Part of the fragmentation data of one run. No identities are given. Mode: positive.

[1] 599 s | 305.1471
{"mz_values": [123.1115, 125.0964, 126.9736, 145.0319, 200.8682, 219.0012, 219.8607, 303.1091, 303.1662, 303.2961], "intensity_values": [372, 411, 352, 313, 548, 470, 450, 431, 999, 313]}

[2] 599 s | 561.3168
{"mz_values": [102.1271, 119.0800, 259.0654, 264.2709, 272.1895, 282.2737, 287.1441, 310.3007, 381.0018, 389.1042, 411.3850, 474.2878, 480.3339, 515.3237, 519.2632, 559.3871, 559.5233, 561.3250], "intensity_values": [30, 28, 48, 42, 32, 72, 28, 42, 45, 33, 41, 28, 30, 104, 64, 427, 270, 999]}

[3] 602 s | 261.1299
{"mz_values": [90.9741, 201.0521, 203.0595, 205.1018, 259.2789, 261.1291], "intensity_values": [71, 78, 43, 45, 83, 999]}

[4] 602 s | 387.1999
{"mz_values": [115.0736, 133.0801, 233.1916, 261.0747, 283.1463, 319.1750, 341.1964, 342.1961, 371.2334, 385.2183, 385.2547, 385.2988, 387.1979], "intensity_values": [46, 44, 49, 47, 40, 42, 154, 82, 49, 87, 338, 175, 999]}

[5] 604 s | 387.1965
{"mz_values": [90.0654, 114.0916, 225.1089, 227.2228, 254.8162, 269.1243, 283.1442, 317.1234, 326.2321, 341.1874, 357.3630, 385.1367, 385.2558, 387.1983], "intensity_values": [59, 44, 37, 42, 50, 55, 55, 66, 42, 109, 37, 46, 402, 999]}

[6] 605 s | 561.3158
{"mz_values": [160.0393, 226.9573, 235.1552, 282.2792, 309.3405, 310.3145, 316.1713, 327.3384, 437.1518, 480.9807, 506.0834, 515.3173, 533.3472, 558.3521, 558.4187, 559.3790, 559.5174, 559.7932], "intensity_values": [66, 120, 82, 58, 89, 66, 73, 75, 71, 82, 69, 359, 58, 69, 58, 999, 591, 97]}

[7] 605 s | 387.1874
{"mz_values": [119.0473, 174.0193, 186.9089, 225.0429, 232.1316, 276.9273, 294.2755, 339.3133, 341.1876, 384.9837, 385.1476, 385.2578, 385.2875], "intensity_values": [160, 125, 125, 347, 250, 174, 167, 111, 354, 180, 160, 999, 402]}

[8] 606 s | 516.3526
{"mz_values": [148.9311, 148.9780, 172.0670, 206.8739, 241.0358, 253.1382, 308.9745, 364.1560, 368.9393, 369.8723, 423.9073, 450.7598, 473.0001, 479.3166, 513.1591, 513.3597, 513.4945, 516.3474], "intensity_values": [118, 129, 147, 147, 112, 129, 129, 141, 188, 176, 170, 141, 170, 229, 147, 159, 123, 999]}

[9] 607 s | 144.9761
{"mz_values": [103.9539, 121.9650, 122.9682, 123.9629, 131.9605, 133.9580], "intensity_values": [10, 999, 14, 19, 522, 12]}

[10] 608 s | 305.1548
{"mz_values": [99.0394, 132.9873, 148.9645, 155.9613, 174.1045, 184.2047, 184.8838, 236.9895, 303.1893, 305.1570], "intensity_values": [54, 84, 49, 68, 89, 89, 46, 87, 54, 999]}

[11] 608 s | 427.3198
{"mz_values": [90.9776, 98.9175, 121.0981, 259.0797, 357.1530, 358.9805, 370.9006, 380.3113, 387.9825, 408.9893, 424.8295, 425.1375, 425.1772, 425.3026], "intensity_values": [999, 617, 680, 510, 680, 404, 638, 553, 425, 553, 340, 489, 531, 701]}

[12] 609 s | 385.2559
{"mz_values": [80.9465, 125.1340, 128.1081, 168.0727, 293.0023, 309.2372, 318.9926, 339.8930, 341.1921, 342.1805, 343.0372, 383.2013, 383.2765, 383.4453, 385.2557], "intensity_values": [79, 125, 102, 143, 79, 74, 102, 157, 157, 79, 120, 153, 740, 190, 999]}

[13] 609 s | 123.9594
{"mz_values": [75.9970, 80.0561, 83.0590, 84.0583, 120.9365, 123.9627], "intensity_values": [41, 40, 35, 38, 38, 999]}

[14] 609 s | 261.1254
{"mz_values": [80.0474, 92.9760, 190.0872, 205.1620, 215.0639, 261.1281], "intensity_values": [84, 101, 69, 72, 78, 999]}

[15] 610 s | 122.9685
{"mz_values": [82.9343, 103.9553, 105.9437, 122.9684], "intensity_values": [141, 155, 288, 999]}

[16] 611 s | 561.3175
{"mz_values": [143.1044, 158.9650, 204.1102, 282.2780, 286.2176, 297.8373, 309.3300, 310.3089, 322.0187, 381.0712, 415.2274, 457.2741, 515.3177, 516.3317, 519.2684, 530.5071, 559.3840, 559.5219], "intensity_values": [26, 37, 26, 41, 27, 26, 28, 64, 26, 32, 30, 43, 87, 38, 51, 29, 999, 309]}

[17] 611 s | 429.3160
{"mz_values": [90.9733, 119.0853, 158.9656, 189.0953, 201.0274, 223.0892, 226.9547, 232.9795, 258.8774, 290.9617, 359.2997, 381.2529, 385.2130, 388.9991, 427.3000, 427.3569], "intensity_values": [42, 42, 85, 67, 79, 55, 115, 54, 50, 40, 85, 42, 48, 48, 999, 67]}

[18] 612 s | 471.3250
{"mz_values": [115.0752, 159.0821, 219.0553, 237.0689, 302.9600, 304.9745, 336.9821, 380.4488, 425.3114, 427.4224, 428.8807, 461.5482, 468.3782, 468.4219, 468.5407, 469.3209, 469.4320, 471.3291], "intensity_values": [40, 35, 55, 45, 33, 38, 38, 55, 35, 35, 36, 45, 42, 67, 190, 50, 66, 999]}

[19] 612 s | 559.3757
{"mz_values": [81.0268, 87.0439, 145.0878, 215.0879, 252.2567, 356.9346, 368.9864, 436.9991, 515.3246, 550.7476, 556.3712, 556.4072, 556.5827, 557.3203, 557.3939, 557.4308, 557.5052, 559.3821], "intensity_values": [108, 218, 125, 71, 82, 76, 71, 102, 122, 74, 139, 113, 99, 108, 156, 105, 136, 999]}

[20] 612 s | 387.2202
{"mz_values": [90.9835, 109.0999, 118.9720, 166.9911, 189.9845, 198.0805, 218.9168, 248.9706, 322.9863, 341.1927, 342.8477, 343.1916, 371.2272, 385.2028, 385.2576, 385.2997], "intensity_values": [302, 302, 192, 302, 302, 321, 165, 229, 202, 577, 147, 183, 238, 192, 999, 431]}

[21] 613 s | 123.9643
{"mz_values": [105.9522, 123.9633], "intensity_values": [22, 999]}

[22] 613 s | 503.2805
{"mz_values": [165.9239, 168.0774, 168.9938, 201.0913, 218.9653, 247.1607, 263.1853, 268.9948, 310.7953, 350.1292, 399.2324, 419.9625, 436.3029, 437.1970, 457.2825, 458.2787, 501.3399, 503.2819], "intensity_values": [49, 52, 36, 46, 39, 58, 56, 39, 36, 51, 41, 41, 42, 47, 59, 61, 105, 999]}

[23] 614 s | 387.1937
{"mz_values": [218.9600, 225.0418, 283.1458, 284.1660, 289.1921, 321.2443, 329.1628, 341.1931, 345.1451, 383.8019, 385.2505, 385.2941, 387.1983], "intensity_values": [36, 30, 36, 39, 30, 32, 48, 213, 29, 32, 399, 278, 999]}

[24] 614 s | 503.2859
{"mz_values": [219.0675, 228.9643, 335.2209, 337.2419, 388.2838, 388.8501, 399.2444, 435.9404, 437.1985, 438.1883, 456.1731, 457.2746, 458.2778, 485.9454, 500.4138, 501.3354, 501.3758, 503.2807], "intensity_values": [37, 39, 47, 43, 36, 40, 53, 40, 56, 36, 45, 64, 52, 40, 55, 175, 61, 999]}

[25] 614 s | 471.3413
{"mz_values": [80.9443, 81.0676, 93.0661, 140.0625, 147.1186, 241.0006, 279.0003, 298.9739, 362.9656, 386.0732, 401.0055, 401.1607, 411.1922, 430.9922, 468.4151, 468.5403, 469.3031, 469.5336], "intensity_values": [527, 563, 436, 454, 509, 545, 454, 472, 491, 599, 618, 581, 454, 436, 999, 745, 545, 636]}

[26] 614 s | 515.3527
{"mz_values": [89.9709, 119.0876, 121.0351, 256.2594, 262.8340, 281.2946, 283.2680, 337.1449, 411.2677, 469.3172, 472.3286, 475.0523, 512.3922, 512.5001, 512.5254, 513.3769, 513.5037, 515.3527], "intensity_values": [50, 47, 39, 30, 43, 39, 36, 33, 30, 32, 32, 35, 96, 57, 58, 49, 36, 999]}

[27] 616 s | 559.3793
{"mz_values": [87.0442, 123.9414, 215.1820, 293.0101, 320.9844, 353.2253, 367.8932, 390.9596, 401.2297, 457.2750, 500.4057, 503.2731, 513.3402, 515.3187, 519.2852, 556.4096, 557.4407, 559.3804], "intensity_values": [260, 83, 72, 86, 91, 78, 86, 102, 78, 153, 67, 131, 115, 209, 78, 96, 112, 999]}

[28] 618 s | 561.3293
{"mz_values": [80.9465, 196.0928, 226.9618, 282.2787, 309.3270, 310.3103, 330.8367, 353.0691, 363.2573, 515.2700, 519.2516, 520.2661, 521.2430, 559.0590, 559.3183, 559.3821, 559.5145, 561.3240], "intensity_values": [72, 44, 65, 64, 45, 84, 45, 44, 42, 44, 52, 79, 44, 44, 82, 703, 549, 999]}

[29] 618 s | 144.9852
{"mz_values": [103.9550, 121.9651, 122.9681, 123.9638, 131.9606, 133.9584], "intensity_values": [14, 999, 20, 21, 535, 12]}

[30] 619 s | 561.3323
{"mz_values": [90.9748, 95.0666, 119.0829, 151.1269, 158.9696, 200.9548, 279.2137, 431.3352, 458.2802, 474.2794, 501.2812, 505.2752, 515.1913, 515.3165, 519.2814, 558.2958, 559.3719, 559.5179], "intensity_values": [108, 86, 100, 94, 71, 91, 106, 74, 86, 83, 74, 80, 114, 106, 108, 74, 868, 999]}

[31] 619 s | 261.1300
{"mz_values": [90.9778, 261.1306], "intensity_values": [64, 999]}

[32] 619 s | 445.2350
{"mz_values": [124.0412, 143.1027, 161.0831, 226.9520, 263.2173, 287.0964, 300.1670, 340.9875, 341.1938, 351.2535, 362.9765, 385.2202, 399.1696, 399.2368, 442.9858, 443.2963, 443.3636, 445.2416], "intensity_values": [31, 33, 29, 31, 44, 30, 31, 52, 31, 33, 31, 33, 42, 48, 31, 135, 55, 999]}

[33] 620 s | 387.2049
{"mz_values": [160.9594, 216.9867, 218.0656, 255.1477, 331.2449, 341.2008, 346.9665, 350.3007, 385.2550, 385.2946], "intensity_values": [108, 169, 169, 256, 123, 92, 102, 128, 999, 302]}

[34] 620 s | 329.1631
{"mz_values": [154.9913, 158.9605, 226.1079, 259.1239, 272.1075, 283.1478, 285.1437, 286.9844, 327.2049], "intensity_values": [733, 911, 466, 511, 755, 999, 466, 400, 688]}

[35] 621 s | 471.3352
{"mz_values": [133.0892, 138.9094, 243.2951, 250.1937, 253.1387, 335.0237, 339.8820, 411.2999, 425.2986, 427.2686, 429.0532, 468.3595, 468.4212, 468.5327, 469.3135, 469.3387, 469.4186, 471.3309], "intensity_values": [59, 34, 49, 40, 42, 57, 74, 39, 37, 32, 50, 50, 69, 34, 57, 76, 35, 999]}

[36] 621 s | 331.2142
{"mz_values": [165.0110, 203.0635, 207.1352, 217.0420, 226.7536, 272.1624, 286.9647, 327.7650, 329.1057, 329.1568, 329.1942, 331.2101], "intensity_values": [50, 53, 55, 79, 89, 41, 55, 55, 57, 999, 86, 127]}

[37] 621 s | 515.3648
{"mz_values": [132.9633, 137.1354, 198.0133, 256.2651, 327.1942, 329.2504, 330.1596, 427.2597, 434.9650, 448.9863, 512.3912, 512.5020, 513.3434, 513.4146], "intensity_values": [787, 636, 817, 727, 727, 999, 817, 696, 939, 847, 847, 969, 666, 969]}

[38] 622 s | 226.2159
{"mz_values": [82.0727, 90.9753, 91.0789, 114.1260, 158.9616, 169.1107, 184.2072, 185.2091, 204.0174], "intensity_values": [66, 999, 55, 75, 179, 110, 170, 113, 64]}

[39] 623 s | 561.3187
{"mz_values": [188.9037, 199.2123, 201.0161, 281.2974, 282.2808, 292.8416, 310.2520, 318.3506, 393.2192, 457.2957, 515.3154, 533.7148, 558.3734, 558.4152, 559.3056, 559.3807, 559.5179, 561.3228], "intensity_values": [39, 50, 38, 35, 80, 41, 35, 42, 37, 41, 73, 51, 92, 41, 79, 833, 244, 999]}

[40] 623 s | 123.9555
{"mz_values": [82.9385, 83.0614, 110.9415, 122.0984], "intensity_values": [470, 763, 999, 910]}

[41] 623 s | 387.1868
{"mz_values": [126.0298, 191.0316, 205.9704, 215.1094, 220.0551, 235.0455, 321.1497, 341.1900, 342.9450, 348.0065, 385.2539, 385.2916], "intensity_values": [170, 128, 135, 227, 177, 135, 191, 772, 128, 184, 999, 744]}

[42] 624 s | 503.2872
{"mz_values": [80.9447, 140.9697, 252.2634, 299.9318, 342.1940, 344.9768, 369.0899, 399.2342, 418.9846, 436.9849, 437.1964, 437.2353, 457.0893, 457.2709, 500.3569, 501.3303, 501.3750, 503.2860], "intensity_values": [25, 38, 26, 40, 23, 32, 23, 40, 26, 24, 50, 41, 24, 122, 35, 75, 146, 999]}

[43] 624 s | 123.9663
{"mz_values": [122.9657, 123.0937, 123.9625, 124.0867], "intensity_values": [37, 43, 999, 637]}

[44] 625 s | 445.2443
{"mz_values": [82.9443, 158.9683, 161.0790, 241.0569, 277.0610, 320.2451, 341.1900, 345.1569, 364.9534, 397.2655, 399.2367, 400.2374, 427.3069, 442.2898, 443.2970, 443.3498, 443.7325, 445.2387], "intensity_values": [57, 33, 41, 52, 38, 40, 59, 47, 47, 43, 289, 102, 43, 45, 187, 93, 38, 999]}

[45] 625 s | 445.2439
{"mz_values": [111.0650, 190.9020, 244.1268, 295.1839, 341.1881, 371.2135, 378.2321, 389.0024, 399.2379, 425.2861, 442.3175, 443.3132, 445.2406], "intensity_values": [37, 40, 50, 23, 37, 30, 23, 40, 83, 27, 55, 194, 999]}

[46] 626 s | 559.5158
{"mz_values": [87.0435, 111.1153, 203.1285, 234.1808, 246.1490, 256.2615, 279.1792, 293.7590, 301.0844, 315.1962, 387.4120, 469.3065, 476.6951, 497.5140, 515.3060, 516.3254, 556.3721, 559.5209], "intensity_values": [69, 41, 75, 27, 33, 34, 26, 33, 28, 34, 26, 28, 35, 31, 43, 32, 66, 999]}

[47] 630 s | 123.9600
{"mz_values": [77.9537, 82.9337, 83.0601, 84.0596, 110.9418, 123.9624], "intensity_values": [35, 40, 80, 43, 28, 999]}

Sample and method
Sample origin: Homo sapiens
Instrument: maXis impact HD
Preparation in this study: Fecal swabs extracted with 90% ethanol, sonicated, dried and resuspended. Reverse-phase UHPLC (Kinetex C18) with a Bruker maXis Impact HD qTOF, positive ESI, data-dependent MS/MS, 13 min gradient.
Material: stool (fecal swab)
Extract: 90% ethanol-water
Method: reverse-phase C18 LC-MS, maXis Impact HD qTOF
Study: American Gut Phase 1 - Metabolomics
MassIVE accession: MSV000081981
